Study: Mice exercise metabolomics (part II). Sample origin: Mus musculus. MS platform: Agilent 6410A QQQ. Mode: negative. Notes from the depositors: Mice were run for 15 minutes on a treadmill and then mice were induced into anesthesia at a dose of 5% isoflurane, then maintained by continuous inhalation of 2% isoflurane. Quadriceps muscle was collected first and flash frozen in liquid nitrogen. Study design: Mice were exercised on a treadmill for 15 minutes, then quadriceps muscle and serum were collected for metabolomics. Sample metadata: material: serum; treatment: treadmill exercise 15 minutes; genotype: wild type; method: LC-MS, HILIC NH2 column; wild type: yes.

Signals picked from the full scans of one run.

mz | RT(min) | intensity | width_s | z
539.139 | 7.59 | 1.3e4 | 84 | -
541.137 | 7.60 | 5.4e3 | 81 | 1
247.042 | 7.67 | 2.0e4 | 48 | 1
981.019 | 7.69 | 1.1e4 | 180 | -
261.057 | 7.69 | 4.9e3 | 51 | -
255.233 | 7.70 | 7.4e3 | 107 | -
182.049 | 7.75 | 4.7e3 | 21 | -
181.967 | 7.77 | 5.5e3 | 12 | -
271.004 | 7.84 | 2.9e4 | 17 | 1
286.978 | 7.85 | 5.7e3 | 17 | 1
628.176 | 7.87 | 1.5e4 | 54 | -
537.007 | 7.87 | 4.2e3 | 17 | 1
521.033 | 7.89 | 1.4e4 | 21 | 1
646.047 | 7.89 | 5.1e3 | 21 | 1
896.077 | 7.97 | 9.8e3 | 22 | -
1021.092 | 7.99 | 6.7e3 | 50 | 1
1146.107 | 7.99 | 5.2e3 | 50 | 1
771.478 | 8.07 | 6.6e3 | 23 | 2
117.056 | 8.12 | 9.1e3 | 11 | -
772.483 | 8.14 | 6.0e3 | 24 | -
127.008 | 8.19 | 4.3e3 | 30 | -
501.048 | 8.20 | 4.4e4 | 39 | 1
1128.121 | 8.20 | 8.7e3 | 30 | 1
772.988 | 8.20 | 4.0e3 | 8 | 2
249.023 | 8.25 | 2.6e5 | 33 | 1
749.081 | 8.25 | 1.6e5 | 35 | 1
79.958 | 8.25 | 1.9e4 | 31 | -
1124.624 | 8.25 | 1.6e4 | 27 | 1
1002.110 | 8.25 | 9.6e3 | 30 | -
1124.125 | 8.27 | 8.1e4 | 28 | 1
1061.616 | 8.27 | 2.3e4 | 26 | 1
937.102 | 8.27 | 4.4e3 | 25 | 2
124.008 | 8.29 | 3.0e6 | 30 | 1
499.052 | 8.29 | 2.2e5 | 37 | 1
874.096 | 8.29 | 1.9e5 | 33 | 1
624.066 | 8.29 | 9.0e4 | 37 | 1
999.111 | 8.29 | 8.1e4 | 31 | 1
1187.131 | 8.29 | 1.6e4 | 27 | 2
936.602 | 8.29 | 8.0e3 | 25 | 1
251.019 | 8.30 | 2.6e4 | 34 | 1
374.037 | 8.30 | 2.0e4 | 39 | 1
1062.117 | 8.30 | 1.3e4 | 28 | 2
1003.108 | 8.30 | 7.4e3 | 32 | -
1189.629 | 8.30 | 6.5e3 | 28 | 1
760.485 | 8.30 | 4.3e3 | 22 | 2
1186.631 | 8.32 | 2.2e4 | 27 | -
503.046 | 8.32 | 4.1e3 | 39 | 1
747.478 | 8.34 | 1.9e4 | 23 | 2
761.492 | 8.37 | 4.0e3 | 37 | -
748.484 | 8.42 | 1.9e4 | 32 | -
734.470 | 8.44 | 5.2e3 | 21 | 2
749.490 | 8.49 | 9.5e3 | 32 | -
735.476 | 8.49 | 6.7e3 | 33 | -
166.018 | 8.52 | 2.4e4 | 11 | 1
735.978 | 8.55 | 5.5e3 | 31 | -
118.051 | 8.57 | 8.1e3 | 20 | -
771.062 | 8.59 | 1.1e4 | 26 | -
174.088 | 8.64 | 1.1e4 | 24 | -
131.082 | 8.65 | 1.1e4 | 21 | -
152.002 | 8.65 | 9.7e3 | 14 | 1
196.028 | 8.67 | 3.1e4 | 12 | 1
736.484 | 8.67 | 7.8e3 | 34 | 2
178.018 | 8.69 | 7.4e3 | 13 | 1
286.978 | 8.70 | 5.8e3 | 30 | -
271.004 | 8.75 | 2.6e4 | 34 | -
723.477 | 8.79 | 1.6e4 | 30 | 2
737.492 | 8.84 | 6.3e3 | 39 | -
292.059 | 8.84 | 5.7e3 | 22 | 1
128.038 | 8.85 | 6.6e3 | 22 | -
145.062 | 8.87 | 2.2e5 | 23 | 1
127.052 | 8.89 | 1.9e4 | 25 | -
124.999 | 8.90 | 1.7e4 | 7 | -
710.470 | 8.90 | 5.1e3 | 28 | 2
737.994 | 8.90 | 5.0e3 | 35 | -
255.234 | 8.92 | 6.0e3 | 70 | -
724.484 | 8.94 | 1.8e4 | 36 | 2
261.134 | 9.00 | 7.0e3 | 15 | -
203.021 | 9.00 | 4.9e3 | 24 | -
261.137 | 9.05 | 6.1e3 | 12 | 1
725.491 | 9.09 | 1.2e4 | 42 | -
711.477 | 9.09 | 6.5e3 | 28 | 2
725.994 | 9.14 | 7.7e3 | 36 | 2
181.967 | 9.14 | 5.2e3 | 36 | -
125.008 | 9.17 | 4.0e3 | 13 | -
712.483 | 9.24 | 4.4e3 | 31 | 2
966.001 | 9.34 | 5.2e3 | 177 | -
249.035 | 9.35 | 8.5e3 | 18 | 1
248.973 | 9.35 | 5.9e3 | 83 | -
524.300 | 9.47 | 4.9e3 | 12 | 1
249.038 | 9.50 | 1.0e4 | 30 | 1
261.057 | 9.50 | 6.7e3 | 29 | 1
568.268 | 9.52 | 7.9e3 | 11 | 1
247.041 | 9.54 | 2.5e4 | 31 | -
154.063 | 9.64 | 5.8e4 | 22 | 1
283.084 | 9.64 | 4.7e3 | 13 | 1
131.046 | 9.70 | 2.1e4 | 14 | 1
202.054 | 9.70 | 8.5e3 | 9 | -
113.036 | 9.72 | 5.4e3 | 12 | -
309.082 | 9.74 | 5.1e3 | 11 | 1
270.977 | 9.77 | 6.9e3 | 11 | -
